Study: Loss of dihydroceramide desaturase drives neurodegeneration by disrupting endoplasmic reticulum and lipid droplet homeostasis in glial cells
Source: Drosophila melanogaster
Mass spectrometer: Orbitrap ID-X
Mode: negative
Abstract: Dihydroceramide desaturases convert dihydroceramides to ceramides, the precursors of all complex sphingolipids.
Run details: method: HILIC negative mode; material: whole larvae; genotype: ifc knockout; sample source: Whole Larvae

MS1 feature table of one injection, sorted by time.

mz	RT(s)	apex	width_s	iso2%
196.939	809	3.5e4	5	-
112.052	809	4.4e4	6	-
74.025	810	3.8e4	55	-
82.030	810	2.8e4	4	-
113.036	811	2.6e4	9	-
135.045	811	3.8e4	6	-
103.040	812	4.0e4	4	-
94.993	813	2.5e4	3	-
94.981	814	1.7e5	10	-
91.030	814	4.3e4	3	-
93.001	814	3.9e4	4	-
119.025	814	3.2e4	21	-
157.052	815	1.9e4	14	-
91.022	815	1.3e5	8	-
82.030	815	2.7e4	5	-
74.025	816	3.0e4	6	-
94.993	817	2.8e4	5	-
112.052	818	4.3e4	8	-
196.939	818	3.7e4	4	-
116.072	818	2.1e4	5	-
113.036	818	2.5e4	6	-
94.981	819	1.6e5	3	-
157.052	819	1.8e4	5	-
135.045	820	4.2e4	14	-
94.981	820	1.7e5	11	-
112.052	821	4.0e4	3	-
82.030	822	2.7e4	15	-
87.009	822	1.4e4	33	-
91.022	823	1.4e5	5	-
128.035	824	9.1e4	3	-
112.052	824	4.4e4	14	-
157.052	825	1.8e4	3	-
88.040	825	8.7e4	3	-
121.041	825	2.1e4	7	-
94.981	826	1.7e5	6	-
124.040	826	1.5e4	31	-
178.051	827	9.3e4	9	-
196.939	827	4.1e4	15	-
116.072	827	2.4e4	80	-
128.035	828	9.6e4	11	-
159.031	828	1.5e4	24	-
90.971	828	1.4e4	72	-
111.020	828	1.3e4	168	-
118.051	829	1.2e4	18	-
113.036	830	2.6e4	9	-
135.045	830	3.9e4	3	-
88.040	831	9.7e4	13	-
119.025	831	2.7e4	5	-
121.041	831	2.2e4	6	-
91.030	831	4.4e4	11	-
113.036	831	2.7e4	7	-
91.022	833	1.4e5	12	-
111.020	833	1.4e4	78	-
92.025	833	2.1e4	21	-
94.981	834	1.7e5	9	-
123.902	834	1.7e4	18	-
157.052	834	1.5e4	3	-
119.025	835	2.6e4	7	-
94.981	837	1.7e5	3	-
135.045	837	4.0e4	6	-
94.981	838	1.7e5	6	-
178.051	838	8.6e4	13	-
74.025	838	3.6e4	3	-
88.040	839	9.5e4	20	-
91.030	840	4.0e4	3	-
113.036	840	2.7e4	6	-
100.986	841	3.0e4	4	-
119.025	841	2.6e4	4	-
91.022	843	1.3e5	6	-
88.040	843	9.0e4	3	-
90.971	845	1.6e4	22	-
94.981	846	1.7e5	3	-
119.025	846	2.6e4	6	-
134.047	847	1.9e4	25	-
92.025	847	1.6e4	4	-
178.051	847	8.9e4	4	-
112.052	847	4.4e4	13	-
91.030	847	4.0e4	13	-
196.939	847	3.7e4	6	-
124.040	847	1.6e4	77	-
119.025	848	2.6e4	4	-
128.035	849	9.9e4	24	-
135.045	849	4.2e4	4	-
141.021	849	2.1e4	9	-
87.009	849	1.6e4	11	-
96.960	849	1.4e4	87	-
94.981	850	1.8e5	11	-
112.052	850	3.9e4	4	-
103.040	851	3.8e4	6	-
123.902	851	1.3e4	6	-
118.051	851	1.2e4	21	-
91.022	854	1.4e5	8	4
135.045	854	4.3e4	8	-
119.025	854	2.5e4	5	-
94.981	854	1.7e5	8	-
101.024	854	2.4e4	23	-
157.052	854	1.4e4	10	-
91.022	856	1.3e5	4	-
113.036	856	2.8e4	20	-
90.010	856	1.8e4	6	-
123.902	856	1.4e4	6	-
88.040	858	8.5e4	3	-
178.051	858	8.8e4	9	-
91.030	858	4.0e4	3	-
178.051	860	9.2e4	3	-
98.025	860	4.5e4	3	-
196.939	860	3.8e4	6	-
121.041	860	2.2e4	19	-
166.054	860	1.2e4	155	-
157.052	861	1.4e4	5	-
94.981	861	1.5e5	4	-
90.971	861	1.6e4	6	-
74.025	862	3.9e4	3	-
141.021	862	2.0e4	6	-
178.051	863	8.6e4	6	-
135.045	863	4.2e4	8	-
91.030	863	4.0e4	4	-
113.036	863	2.7e4	4	-
90.010	863	1.6e4	3	-
87.009	863	1.6e4	30	-
112.986	863	1.9e4	113	-
92.025	863	1.7e4	3	-
90.971	863	1.6e4	13	-
88.040	864	9.2e4	4	-
141.021	865	1.8e4	3	-
99.020	866	6.8e4	3	-
91.030	866	3.9e4	8	-
113.036	868	2.8e4	33	-
94.981	868	1.6e5	4	-
121.041	868	2.1e4	6	-
74.025	870	4.3e4	13	-
178.051	870	7.4e4	3	-
118.051	870	1.2e4	35	-
88.040	872	9.4e4	27	-
91.030	872	3.9e4	4	-
141.021	873	2.5e4	7	-
114.056	874	4.3e4	5	-
74.025	875	3.6e4	4	-
94.981	875	1.6e5	13	-
91.022	875	1.5e5	4	-
88.040	875	8.7e4	4	-
135.045	875	4.2e4	5	-
119.025	876	2.9e4	6	-
91.022	877	1.4e5	5	-
96.960	877	1.2e4	66	-
178.051	877	8.4e4	15	-
196.939	878	2.9e4	6	-
121.041	878	2.2e4	18	-
91.030	880	4.5e4	14	-
114.056	880	4.3e4	18	-
91.022	882	1.5e5	4	-
94.981	884	1.5e5	3	-
92.025	884	1.8e4	5	-
90.010	886	2.8e4	23	-
156.946	887	1.9e5	4	-
112.052	887	3.9e4	2	-
112.052	888	3.7e4	3	-
119.025	888	2.9e4	4	-
135.045	889	4.1e4	8	-
94.981	890	1.5e5	4	-
91.022	890	1.4e5	4	-
91.030	891	4.4e4	7	-
156.946	891	1.8e5	3	-
91.022	892	1.5e5	7	-
112.052	892	3.9e4	5	-
112.052	895	3.5e4	3	-
94.981	896	1.6e5	7	-
90.010	897	3.5e4	11	-
141.021	898	4.7e4	31	-
88.041	898	8.4e4	5	-
95.025	898	1.6e4	62	-
82.030	900	3.0e4	38	-
156.946	901	1.9e5	10	-
178.051	901	8.2e4	8	-
135.045	901	4.0e4	15	-
113.036	901	2.7e4	13	-
94.981	902	1.5e5	4	-
92.025	903	2.0e4	25	-
87.009	903	1.6e4	17	-
90.010	903	3.7e4	17	-
112.052	905	4.0e4	16	-
119.025	905	3.3e4	7	-
94.981	905	1.7e5	4	-
94.013	906	1.5e4	52	-
74.025	906	3.7e4	4	-
116.025	906	1.3e4	63	-
91.022	908	1.5e5	12	-
178.051	908	8.2e4	4	-
91.030	908	4.6e4	17	-
113.036	908	2.7e4	7	-
134.047	908	2.0e4	58	-
105.936	908	1.4e4	80	-
94.981	910	1.6e5	8	-
114.936	910	1.6e4	8	-
90.971	910	1.5e4	32	-
130.041	910	1.2e4	10	-
178.051	912	7.9e4	4	-
196.939	912	2.6e4	10	-
112.052	913	4.0e4	3	-
88.040	914	9.0e4	18	-
113.036	914	2.6e4	10	-
134.047	915	1.7e4	3	-
89.025	917	5.2e4	5	-
74.025	917	3.6e4	4	-
156.946	918	1.9e5	4	-
94.981	918	1.6e5	6	-
90.010	918	3.5e4	17	-
130.041	918	1.2e4	9	-
101.024	919	2.3e4	24	-
121.041	919	2.2e4	20	-
124.040	919	1.3e4	15	-
156.946	921	1.8e5	4	-
119.025	922	3.0e4	13	-
111.020	922	1.3e4	37	-
128.035	923	9.2e4	24	-
91.030	923	4.5e4	4	-
91.022	924	1.4e5	10	-
156.946	925	1.8e5	4	-
135.045	925	4.2e4	9	-
74.025	926	3.5e4	4	-
196.939	926	2.8e4	12	-
113.036	926	2.7e4	6	-
121.041	926	2.2e4	8	-
114.936	926	1.5e4	6	-
91.030	926	4.7e4	3	-
141.021	926	3.8e4	3	-
135.045	927	3.5e4	5	-
74.025	930	3.7e4	2	-
91.022	931	1.4e5	10	-
128.035	931	9.3e4	23	-
178.051	931	8.1e4	9	-
119.025	932	2.7e4	4	-
91.030	933	4.6e4	10	-
74.025	933	3.8e4	3	-
113.036	933	2.7e4	18	-
90.971	933	1.6e4	14	-
196.939	933	2.7e4	4	-
121.041	933	2.1e4	6	-
94.981	934	1.5e5	3	-
112.052	934	3.9e4	3	-
74.025	934	4.0e4	13	-
114.936	934	1.4e4	6	-
156.946	937	1.8e5	3	-
94.981	937	1.6e5	6	-
130.041	937	1.2e4	5	-
91.022	938	1.5e5	6	-
91.030	938	4.7e4	6	-
87.009	938	1.8e4	43	-
156.946	940	1.8e5	3	-
94.981	940	1.6e5	2	-
103.040	940	3.9e4	4	-
119.025	940	3.1e4	4	-
91.022	941	1.4e5	4	-
121.041	941	2.2e4	10	-
116.035	941	1.3e4	53	-
156.946	941	1.8e5	3	-
94.981	941	1.6e5	4	-
135.045	941	4.2e4	8	-
114.936	941	1.4e4	10	-
98.025	943	3.9e4	6	-
135.045	945	3.9e4	3	-
156.946	945	1.7e5	5	-
94.981	945	1.6e5	8	-
91.022	945	1.4e5	5	-
178.051	945	7.8e4	5	-
118.051	945	1.2e4	12	-
91.030	946	4.5e4	5	-
113.036	948	2.5e4	4	-
90.971	948	1.5e4	4	-
121.041	950	2.1e4	6	-
178.051	951	7.7e4	4	-
91.030	951	4.5e4	5	-
94.013	951	1.6e4	43	-
116.035	951	1.2e4	15	-
94.981	952	1.6e5	4	-
114.056	952	3.4e4	4	-
91.022	954	1.5e5	10	-
156.946	954	1.7e5	8	-
113.036	954	2.4e4	5	-
